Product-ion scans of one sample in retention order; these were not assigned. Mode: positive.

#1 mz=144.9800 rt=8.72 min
[
(62.9295, 17%)
(103.9556, 13%)
(121.9662, 100%)
(144.9822, 6%)
]

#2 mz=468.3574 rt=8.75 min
[
(89.0640, 1%)
(116.1552, 1%)
(124.0399, 1%)
(184.8891, 2%)
(186.0656, 11%)
(305.2818, 10%)
(306.2843, 1%)
(438.8067, 1%)
(463.1242, 1%)
(468.3578, 100%)
]

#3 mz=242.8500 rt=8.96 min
[
(57.0354, 6%)
(62.9459, 7%)
(64.9779, 7%)
(91.9118, 13%)
(107.9673, 12%)
(184.8895, 100%)
]

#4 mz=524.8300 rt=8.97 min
[
(64.9779, 6%)
(91.9127, 6%)
(145.0941, 7%)
(184.1202, 5%)
(184.8890, 100%)
(252.8769, 86%)
(285.8190, 6%)
(320.8640, 30%)
]

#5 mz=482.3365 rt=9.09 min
[
(64.9781, 6%)
(172.0500, 11%)
(184.8900, 9%)
(211.7759, 7%)
(333.2791, 26%)
(359.3400, 7%)
(482.3364, 100%)
]

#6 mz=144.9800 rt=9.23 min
[
(62.9295, 19%)
(103.9556, 12%)
(121.9662, 100%)
(144.9822, 6%)
]

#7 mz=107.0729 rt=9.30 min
[
(55.8650, 5%)
(64.9778, 6%)
(98.2602, 5%)
(101.7775, 6%)
(107.0731, 100%)
]

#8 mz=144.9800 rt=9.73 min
[
(62.9295, 20%)
(103.9556, 12%)
(121.9662, 100%)
(144.9822, 6%)
]

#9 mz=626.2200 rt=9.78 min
[
(73.0471, 51%)
(91.0575, 95%)
(149.0454, 4%)
(167.0558, 12%)
(223.0639, 46%)
(225.0429, 36%)
(227.0231, 3%)
(268.9779, 9%)
(281.0516, 11%)
(285.0097, 51%)
(286.0098, 3%)
(297.0822, 9%)
(299.0617, 68%)
(300.0625, 3%)
(355.0703, 100%)
(356.0708, 20%)
(359.0297, 34%)
(371.1020, 26%)
(373.0812, 11%)
(429.0887, 8%)
]

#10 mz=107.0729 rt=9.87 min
[
(51.9261, 4%)
(63.9641, 4%)
(107.0731, 100%)
]

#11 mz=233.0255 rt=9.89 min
[
(87.9771, 46%)
(104.0082, 100%)
(105.0039, 6%)
(147.0142, 30%)
]

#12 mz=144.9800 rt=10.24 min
[
(62.9295, 20%)
(103.9557, 12%)
(121.9662, 100%)
(144.9822, 7%)
]

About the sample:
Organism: Rattus norvegicus
MS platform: Q Exactive
Preparation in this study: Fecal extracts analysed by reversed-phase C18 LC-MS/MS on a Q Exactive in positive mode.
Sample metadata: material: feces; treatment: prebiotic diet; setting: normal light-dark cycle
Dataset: ONR Primary - Rat - fecal
